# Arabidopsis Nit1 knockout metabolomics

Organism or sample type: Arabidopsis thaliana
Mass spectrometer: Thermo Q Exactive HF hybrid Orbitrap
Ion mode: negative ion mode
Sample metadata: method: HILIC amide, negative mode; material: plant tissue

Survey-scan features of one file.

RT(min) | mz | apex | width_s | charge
5.63 | 351.166 | 1.1e6 | 2 | 1
5.63 | 175.024 | 5.7e5 | 6 | -
5.63 | 101.023 | 5.3e5 | 4 | -
5.63 | 100.932 | 5.1e5 | 4 | -
5.63 | 347.026 | 4.7e5 | 9 | -
5.63 | 116.927 | 4.2e5 | 12 | -
5.63 | 489.152 | 4.1e5 | 2 | 1
5.63 | 134.864 | 4.0e5 | 11 | -
5.63 | 440.024 | 3.1e5 | 8 | -
5.63 | 537.199 | 3.1e5 | 3 | 1
5.66 | 464.279 | 1.7e6 | 4 | 1
5.66 | 112.987 | 9.8e5 | 5 | -
5.66 | 100.003 | 4.1e5 | 8 | -
5.66 | 535.146 | 3.7e5 | 4 | 1
5.66 | 408.044 | 3.4e5 | 3 | -
5.66 | 297.119 | 3.3e5 | 5 | -
5.66 | 229.997 | 2.4e5 | 9 | 1
5.66 | 508.099 | 1.2e6 | 3 | 1
5.68 | 129.018 | 2.3e6 | 4 | -
5.68 | 146.965 | 4.2e5 | 5 | -
5.68 | 89.023 | 3.5e5 | 7 | -
5.68 | 208.986 | 2.7e5 | 10 | -
5.69 | 85.028 | 4.4e5 | 3 | -
5.70 | 91.002 | 2.0e6 | 11 | -
5.70 | 457.208 | 2.5e5 | 3 | 1
5.70 | 306.962 | 6.6e5 | 2 | -
5.70 | 100.932 | 5.3e5 | 2 | -
5.70 | 351.862 | 2.6e5 | 2 | -
5.70 | 353.859 | 2.5e5 | 3 | -
5.71 | 187.860 | 2.5e6 | 6 | 1
5.71 | 214.880 | 1.6e6 | 9 | -
5.71 | 216.877 | 4.9e5 | 9 | -
5.71 | 241.899 | 4.1e5 | 11 | -
5.71 | 257.819 | 2.9e5 | 2 | -
5.71 | 255.822 | 2.7e5 | 3 | -
5.71 | 191.855 | 2.3e5 | 3 | -
5.71 | 168.886 | 2.2e5 | 4 | -
5.72 | 197.807 | 1.5e6 | 5 | -
5.72 | 195.810 | 1.2e6 | 5 | -
5.72 | 162.838 | 1.1e6 | 3 | -
5.72 | 160.841 | 1.1e6 | 5 | -
5.72 | 341.124 | 8.9e5 | 4 | 1
5.72 | 199.805 | 7.5e5 | 2 | -
5.72 | 501.912 | 4.3e5 | 5 | -
5.72 | 164.835 | 3.6e5 | 5 | -
5.72 | 317.881 | 3.1e5 | 5 | -
5.73 | 452.019 | 4.2e5 | 4 | -
5.73 | 134.894 | 3.7e5 | 5 | -
5.73 | 212.056 | 2.5e5 | 2 | -
5.73 | 194.927 | 6.0e5 | 4 | -
5.73 | 95.951 | 4.1e5 | 4 | -
5.73 | 223.028 | 3.2e5 | 2 | -
5.74 | 105.011 | 2.6e6 | 4 | -
5.74 | 105.014 | 1.5e6 | 4 | -
5.74 | 424.038 | 1.3e6 | 3 | 1
5.74 | 100.932 | 8.1e5 | 3 | -
5.74 | 320.959 | 5.8e5 | 4 | -
5.74 | 105.510 | 3.5e5 | 4 | -
5.74 | 105.262 | 3.3e5 | 3 | -
5.74 | 409.728 | 2.4e5 | 3 | -
5.74 | 74.990 | 2.3e5 | 4 | -
5.74 | 105.513 | 2.2e5 | 4 | -
5.74 | 430.759 | 2.2e5 | 4 | -
5.74 | 422.009 | 2.1e5 | 2 | -
5.75 | 841.102 | 3.1e6 | 3 | 1
5.75 | 91.002 | 1.7e6 | 3 | -
5.75 | 241.002 | 5.3e5 | 4 | -
5.75 | 518.013 | 4.8e5 | 4 | -
5.75 | 74.989 | 3.3e5 | 4 | -
5.75 | 95.949 | 2.7e5 | 3 | -
5.76 | 178.036 | 7.8e5 | 3 | -
5.76 | 315.885 | 5.0e5 | 5 | -
5.76 | 207.051 | 2.4e5 | 6 | -
5.76 | 353.859 | 2.2e5 | 2 | -
5.77 | 129.018 | 2.1e6 | 5 | -
5.77 | 141.867 | 2.8e5 | 2 | -
5.77 | 257.819 | 2.3e5 | 2 | -
5.78 | 96.959 | 1.0e6 | 3 | -
5.79 | 309.062 | 6.3e5 | 4 | 1
5.79 | 387.079 | 5.2e5 | 2 | 1
5.79 | 349.151 | 3.6e5 | 3 | 1
5.79 | 135.011 | 2.3e5 | 8 | -
5.79 | 292.031 | 2.3e5 | 9 | -
5.80 | 236.005 | 3.3e6 | 10 | -
5.80 | 831.505 | 1.4e6 | 2 | 1
5.80 | 833.520 | 1.2e6 | 2 | 1
5.80 | 195.029 | 1.0e6 | 5 | 1
5.80 | 431.120 | 6.6e5 | 3 | 1
5.80 | 145.013 | 6.5e5 | 8 | -
5.80 | 133.050 | 5.4e5 | 2 | 1
5.80 | 385.115 | 5.3e5 | 2 | 1
5.80 | 256.020 | 4.9e5 | 11 | -
5.80 | 85.028 | 4.6e5 | 2 | -
5.80 | 147.065 | 4.5e5 | 9 | -
5.80 | 161.045 | 2.5e5 | 13 | -
5.80 | 63.503 | 2.4e5 | 24 | -
5.80 | 174.012 | 2.2e5 | 11 | -
5.82 | 94.980 | 2.7e5 | 1 | -
5.83 | 487.125 | 3.1e6 | 2 | 1
5.83 | 129.018 | 2.5e6 | 5 | -
5.83 | 99.008 | 2.3e6 | 6 | 1
5.83 | 133.013 | 1.5e6 | 7 | -
5.83 | 224.028 | 5.8e5 | 9 | -
5.83 | 85.028 | 5.2e5 | 7 | -
5.83 | 195.810 | 3.8e5 | 5 | -
5.83 | 679.154 | 3.2e5 | 2 | 1
5.83 | 221.118 | 2.2e5 | 3 | -
5.84 | 498.162 | 2.0e6 | 2 | 1
5.84 | 544.168 | 1.9e6 | 2 | 1
5.84 | 561.158 | 1.1e6 | 2 | 1
5.84 | 132.867 | 5.7e5 | 4 | -
5.84 | 287.008 | 5.6e5 | 3 | -
5.84 | 534.139 | 3.9e5 | 2 | -
5.84 | 225.061 | 2.9e5 | 8 | -
5.85 | 94.980 | 8.5e5 | 3 | -
5.85 | 197.807 | 4.1e5 | 5 | -
5.85 | 116.927 | 4.0e5 | 10 | -
5.85 | 87.007 | 3.7e5 | 8 | -
5.85 | 214.056 | 2.6e5 | 5 | -
5.86 | 197.066 | 2.5e6 | 5 | 1
5.86 | 255.019 | 1.7e6 | 10 | -
5.86 | 185.031 | 1.2e6 | 9 | -
5.86 | 187.860 | 1.2e6 | 4 | -
5.86 | 228.037 | 9.0e5 | 9 | -
5.86 | 101.023 | 6.6e5 | 14 | -
5.86 | 347.026 | 4.1e5 | 8 | 1
5.86 | 187.037 | 3.6e5 | 4 | -
5.86 | 215.032 | 3.5e5 | 6 | -
5.86 | 208.986 | 3.3e5 | 9 | -
5.86 | 160.841 | 2.9e5 | 5 | -
5.86 | 83.013 | 2.3e5 | 10 | -
5.87 | 214.880 | 1.0e6 | 4 | -
5.87 | 189.858 | 7.9e5 | 4 | -
5.87 | 241.899 | 5.5e5 | 5 | -
5.87 | 146.965 | 4.9e5 | 4 | -
5.87 | 216.877 | 3.7e5 | 4 | -
5.87 | 162.838 | 2.9e5 | 5 | -
5.88 | 535.146 | 6.0e5 | 4 | 1
5.89 | 374.059 | 1.9e6 | 3 | 1
5.89 | 179.055 | 8.6e5 | 10 | 1
5.89 | 242.052 | 4.3e5 | 9 | 1
5.89 | 100.003 | 3.6e5 | 12 | -
5.89 | 116.927 | 3.6e5 | 4 | -
5.89 | 113.023 | 2.8e5 | 10 | -
5.89 | 142.025 | 2.6e5 | 9 | -
5.89 | 237.008 | 2.1e5 | 10 | -
5.89 | 129.018 | 2.4e6 | 3 | -
5.89 | 89.023 | 7.1e5 | 10 | -
5.89 | 133.050 | 5.3e5 | 8 | -
5.89 | 134.864 | 5.0e5 | 9 | -
5.89 | 365.124 | 3.9e5 | 6 | -
5.89 | 434.026 | 2.8e5 | 2 | -
5.90 | 339.108 | 3.2e6 | 4 | 1
5.90 | 406.031 | 8.5e5 | 3 | 1
5.90 | 656.148 | 5.6e5 | 3 | 1
5.90 | 424.051 | 3.1e5 | 4 | 1
5.90 | 223.097 | 2.2e5 | 4 | -
5.91 | 149.023 | 8.1e5 | 2 | -
5.92 | 191.019 | 2.1e6 | 12 | -
5.92 | 533.167 | 8.4e5 | 2 | 1
5.92 | 100.932 | 5.5e5 | 11 | -
5.92 | 117.018 | 3.7e5 | 16 | -
5.92 | 480.000 | 2.4e5 | 4 | -
5.92 | 187.941 | 2.2e5 | 12 | -
5.92 | 136.862 | 2.1e5 | 8 | -
5.93 | 147.029 | 2.9e5 | 14 | -
5.94 | 121.028 | 1.9e6 | 2 | 1
5.94 | 231.932 | 9.2e5 | 7 | -
5.95 | 208.037 | 2.6e6 | 7 | -
5.95 | 193.014 | 9.4e5 | 5 | -
5.95 | 701.135 | 5.6e5 | 3 | 1
5.95 | 371.135 | 5.4e5 | 2 | -
5.95 | 717.110 | 5.3e5 | 3 | 1
5.95 | 337.150 | 4.0e5 | 3 | -
5.95 | 135.044 | 3.7e5 | 4 | -
5.95 | 147.044 | 3.0e5 | 3 | -
5.95 | 340.800 | 2.8e5 | 7 | -
5.95 | 519.100 | 2.5e5 | 6 | -
5.95 | 239.056 | 2.2e5 | 2 | -
5.96 | 164.047 | 2.4e6 | 5 | 1
5.96 | 75.462 | 1.4e6 | 5 | -
5.96 | 179.071 | 6.4e5 | 5 | -
5.96 | 163.039 | 6.1e5 | 6 | -
5.96 | 75.463 | 4.9e5 | 5 | -
5.96 | 169.788 | 4.1e5 | 5 | -
5.96 | 331.573 | 3.6e5 | 3 | -
5.96 | 346.829 | 3.6e5 | 3 | -
5.96 | 348.072 | 3.4e5 | 3 | -
5.96 | 169.793 | 2.3e5 | 3 | -
5.96 | 223.980 | 2.2e5 | 4 | -
5.96 | 222.148 | 2.1e5 | 2 | -
5.96 | 71.013 | 2.9e6 | 7 | -
5.96 | 115.002 | 2.7e6 | 7 | 1
5.96 | 84.769 | 2.6e6 | 7 | -
5.96 | 85.019 | 6.1e5 | 7 | -
5.96 | 75.573 | 4.2e5 | 5 | -
5.96 | 85.020 | 4.2e5 | 6 | -
5.96 | 513.089 | 2.9e5 | 5 | -
5.96 | 68.006 | 2.7e5 | 4 | -
5.97 | 128.034 | 3.0e6 | 4 | -
5.97 | 321.062 | 1.7e6 | 7 | 1
5.97 | 337.365 | 4.8e5 | 2 | -
5.97 | 150.027 | 4.8e5 | 4 | -
5.97 | 71.011 | 4.4e5 | 7 | -
5.97 | 209.041 | 2.4e5 | 4 | -
5.98 | 817.146 | 6.6e5 | 2 | -
5.98 | 119.266 | 4.7e5 | 2 | -
5.98 | 331.568 | 3.1e5 | 3 | -
5.98 | 119.269 | 2.5e5 | 2 | -
5.99 | 557.021 | 5.9e5 | 2 | -
5.99 | 91.002 | 2.0e6 | 5 | -
5.99 | 241.002 | 2.0e6 | 4 | -
5.99 | 259.013 | 6.5e5 | 4 | -
5.99 | 224.866 | 6.3e5 | 3 | -
5.99 | 176.916 | 5.2e5 | 3 | -
6.00 | 111.763 | 2.0e6 | 3 | -
6.00 | 787.135 | 1.1e6 | 3 | -
6.00 | 111.766 | 1.0e6 | 3 | -
6.00 | 379.943 | 8.3e5 | 3 | -
6.00 | 320.959 | 6.5e5 | 3 | -
6.00 | 895.117 | 5.6e5 | 3 | -
6.00 | 339.027 | 3.7e5 | 6 | -
6.00 | 339.964 | 2.9e5 | 6 | -
6.00 | 95.951 | 2.8e5 | 3 | -
6.00 | 789.136 | 2.3e5 | 2 | -
6.02 | 527.011 | 2.5e6 | 3 | 1
6.02 | 285.001 | 7.7e5 | 3 | -
6.02 | 545.022 | 7.6e5 | 3 | -
6.02 | 196.923 | 4.9e5 | 4 | -
6.02 | 97.958 | 2.2e5 | 4 | -
6.03 | 438.998 | 1.7e6 | 8 | 1
6.03 | 372.043 | 1.6e6 | 2 | -
6.03 | 98.955 | 1.2e6 | 5 | -
6.03 | 339.178 | 4.1e5 | 3 | -
6.03 | 788.138 | 3.5e5 | 3 | -
6.03 | 205.044 | 3.4e5 | 3 | -
6.03 | 283.086 | 2.7e5 | 3 | -
6.03 | 223.118 | 2.7e5 | 8 | -
6.03 | 402.068 | 2.5e5 | 3 | -
6.03 | 317.996 | 2.5e5 | 3 | -
6.03 | 331.577 | 2.1e5 | 6 | -
6.03 | 98.963 | 2.1e5 | 4 | -
6.03 | 301.020 | 2.3e5 | 3 | -
6.05 | 369.083 | 8.6e5 | 6 | -
6.05 | 430.082 | 4.1e5 | 1 | -
6.05 | 675.107 | 3.8e5 | 2 | -
6.05 | 182.996 | 2.5e5 | 4 | -
6.06 | 133.050 | 4.9e5 | 4 | -
6.06 | 439.161 | 3.2e5 | 3 | 1
6.06 | 469.256 | 2.8e5 | 2 | -
6.08 | 270.977 | 2.4e5 | 3 | -
6.09 | 535.147 | 3.7e5 | 3 | 1
6.09 | 701.135 | 3.2e5 | 13 | -
6.09 | 717.109 | 3.1e5 | 11 | 1
6.09 | 323.088 | 3.0e5 | 3 | -
6.09 | 187.941 | 2.5e5 | 9 | -
6.09 | 133.050 | 5.9e5 | 2 | -
6.09 | 89.023 | 4.7e5 | 3 | -
6.09 | 361.115 | 3.5e5 | 2 | -
6.09 | 100.003 | 3.3e5 | 8 | -
6.09 | 188.035 | 3.1e5 | 3 | -
6.10 | 212.075 | 3.2e6 | 133 | -
6.12 | 418.085 | 4.9e5 | 2 | 1
6.12 | 463.049 | 2.7e5 | 2 | 1
6.12 | 85.028 | 2.6e5 | 6 | -
6.13 | 129.018 | 1.5e6 | 4 | -
6.13 | 111.008 | 6.8e5 | 7 | -
6.13 | 338.958 | 2.3e5 | 6 | -
6.14 | 99.008 | 1.3e6 | 3 | -
6.15 | 91.002 | 2.0e6 | 33 | -
6.15 | 306.077 | 2.2e5 | 2 | -
6.16 | 223.025 | 1.7e6 | 27 | 1
6.16 | 112.987 | 5.8e5 | 13 | -
6.16 | 100.003 | 3.3e5 | 7 | -
6.16 | 124.983 | 2.8e5 | 3 | -
6.16 | 103.002 | 2.6e5 | 16 | -
6.17 | 341.124 | 1.2e6 | 4 | 1
6.17 | 500.157 | 7.6e5 | 4 | 1
6.17 | 345.109 | 5.5e5 | 3 | 1
6.17 | 101.023 | 5.3e5 | 10 | -
6.17 | 132.867 | 4.4e5 | 11 | -
6.17 | 407.060 | 2.4e5 | 18 | 1
6.17 | 373.151 | 4.0e5 | 5 | 1
6.17 | 267.074 | 2.5e5 | 4 | -
6.19 | 99.008 | 1.4e6 | 8 | -
6.19 | 111.008 | 7.5e5 | 3 | -
6.19 | 89.023 | 5.8e5 | 6 | -
6.19 | 100.932 | 5.5e5 | 9 | -
6.20 | 440.024 | 4.0e5 | 13 | -
6.20 | 523.148 | 2.8e5 | 2 | -
6.21 | 357.120 | 6.5e5 | 3 | 1
6.21 | 236.056 | 2.8e5 | 6 | -
6.22 | 129.018 | 1.6e6 | 12 | -
6.22 | 217.035 | 8.4e5 | 3 | 1
6.22 | 179.055 | 6.7e5 | 20 | 1
6.22 | 89.023 | 6.2e5 | 9 | -
6.22 | 149.045 | 3.1e5 | 23 | -
6.22 | 72.992 | 3.0e5 | 16 | -
6.22 | 401.099 | 2.2e5 | 4 | 1
6.23 | 338.089 | 2.3e6 | 3 | 1
6.23 | 678.169 | 2.0e6 | 2 | -
6.23 | 401.084 | 1.4e6 | 3 | 1
6.23 | 384.094 | 4.9e5 | 2 | -
6.23 | 151.039 | 4.1e5 | 3 | 1
6.23 | 195.029 | 3.2e5 | 3 | -
6.24 | 175.024 | 7.0e5 | 6 | 1
6.24 | 533.145 | 6.6e5 | 2 | 1
6.24 | 241.899 | 5.0e5 | 2 | -
6.24 | 194.049 | 3.1e6 | 3 | 1
6.24 | 534.129 | 4.2e5 | 3 | -
6.25 | 283.104 | 2.1e6 | 3 | 1
6.25 | 386.077 | 3.1e5 | 3 | 1
6.26 | 115.002 | 4.3e5 | 6 | -
6.26 | 100.003 | 3.4e5 | 11 | -
6.26 | 85.028 | 3.3e5 | 15 | -
6.27 | 398.022 | 5.6e5 | 2 | 1
6.27 | 675.107 | 5.2e5 | 2 | 1
6.27 | 215.032 | 3.5e5 | 18 | -
6.27 | 535.147 | 2.1e6 | 4 | 1
6.27 | 242.052 | 4.8e5 | 18 | -
6.30 | 100.932 | 5.7e5 | 9 | -
6.30 | 349.042 | 5.4e5 | 2 | -
6.30 | 309.062 | 5.0e5 | 4 | 1
6.30 | 506.120 | 4.7e5 | 2 | 1
6.30 | 193.050 | 3.4e5 | 4 | 1
6.31 | 668.185 | 2.9e5 | 3 | 1
6.31 | 391.100 | 7.1e5 | 3 | 1
6.31 | 374.110 | 5.8e5 | 3 | 1
6.31 | 166.050 | 2.7e5 | 3 | -
6.33 | 213.078 | 3.4e5 | 20 | -
6.33 | 361.115 | 2.5e5 | 3 | 1
6.35 | 531.147 | 2.7e6 | 2 | 1
6.35 | 514.157 | 2.5e6 | 2 | 1
6.35 | 468.151 | 1.1e6 | 2 | 1
6.35 | 504.129 | 8.6e5 | 2 | 1
6.35 | 133.050 | 8.0e5 | 4 | -
6.35 | 808.233 | 6.7e5 | 3 | 1
6.36 | 133.050 | 9.5e5 | 4 | -
6.36 | 111.008 | 8.1e5 | 9 | -
6.36 | 139.984 | 5.0e5 | 2 | -
6.36 | 325.078 | 2.2e5 | 28 | -
6.36 | 63.503 | 2.2e5 | 29 | -
6.37 | 101.023 | 5.4e5 | 5 | -
6.37 | 424.050 | 4.7e5 | 26 | -
6.37 | 116.927 | 3.4e5 | 21 | -
6.37 | 427.198 | 2.6e5 | 3 | 1
6.37 | 242.015 | 2.3e5 | 28 | -
6.38 | 236.005 | 2.9e6 | 29 | 1
6.38 | 99.008 | 1.5e6 | 2 | -
6.38 | 568.118 | 9.6e5 | 7 | 1
6.38 | 112.987 | 5.7e5 | 19 | 1
6.38 | 432.046 | 2.5e5 | 2 | -
6.38 | 617.263 | 5.1e5 | 4 | 1
6.39 | 100.932 | 5.8e5 | 6 | -
6.39 | 132.867 | 4.9e5 | 3 | -
6.39 | 89.023 | 4.4e5 | 5 | 1
6.39 | 72.992 | 2.5e5 | 4 | -
6.40 | 112.984 | 4.6e5 | 17 | -
6.41 | 133.050 | 7.2e5 | 3 | -
6.42 | 185.031 | 7.4e5 | 8 | 1
6.42 | 291.033 | 4.1e5 | 7 | -
6.42 | 335.135 | 2.7e5 | 3 | 1
6.42 | 142.025 | 2.1e5 | 7 | -
6.43 | 71.013 | 5.2e5 | 11 | -
6.44 | 323.135 | 1.2e6 | 3 | 1
6.44 | 500.157 | 2.7e5 | 3 | 1
6.44 | 277.129 | 2.1e5 | 3 | -
6.45 | 144.029 | 1.2e6 | 3 | 1
6.45 | 336.058 | 6.5e5 | 3 | 1
6.45 | 384.115 | 5.5e5 | 2 | 1
6.45 | 351.120 | 2.2e5 | 3 | -
6.46 | 330.047 | 3.2e6 | 11 | 1
6.46 | 100.932 | 5.9e5 | 6 | -
6.46 | 132.867 | 4.7e5 | 8 | -
6.46 | 223.097 | 2.2e5 | 4 | -
6.46 | 116.927 | 3.4e5 | 11 | -
6.48 | 133.050 | 1.0e6 | 9 | -
6.48 | 161.045 | 8.7e5 | 6 | -
6.49 | 241.899 | 2.3e5 | 16 | -
6.50 | 369.083 | 5.3e5 | 3 | 1
6.50 | 264.088 | 2.4e5 | 3 | -
6.52 | 404.070 | 2.3e5 | 3 | -
6.53 | 146.965 | 1.3e6 | 6 | -
6.53 | 182.031 | 3.4e5 | 6 | -
6.53 | 162.939 | 2.3e5 | 12 | -
6.54 | 247.073 | 1.1e6 | 2 | 1
6.54 | 310.068 | 3.8e5 | 2 | -
6.54 | 285.062 | 2.5e6 | 2 | 1
6.54 | 214.880 | 1.2e6 | 14 | -
6.54 | 216.877 | 3.4e5 | 14 | -
6.55 | 187.860 | 2.8e6 | 3 | 1
6.55 | 141.867 | 3.0e5 | 2 | -
6.55 | 191.854 | 2.5e5 | 2 | -
6.55 | 224.827 | 2.4e5 | 2 | -
6.55 | 222.830 | 2.4e5 | 2 | -
6.56 | 96.959 | 1.8e6 | 3 | -
6.56 | 315.885 | 2.8e5 | 4 | -
6.56 | 351.862 | 2.3e5 | 3 | -
6.57 | 255.822 | 3.4e6 | 3 | -
6.57 | 572.061 | 1.0e6 | 2 | 1
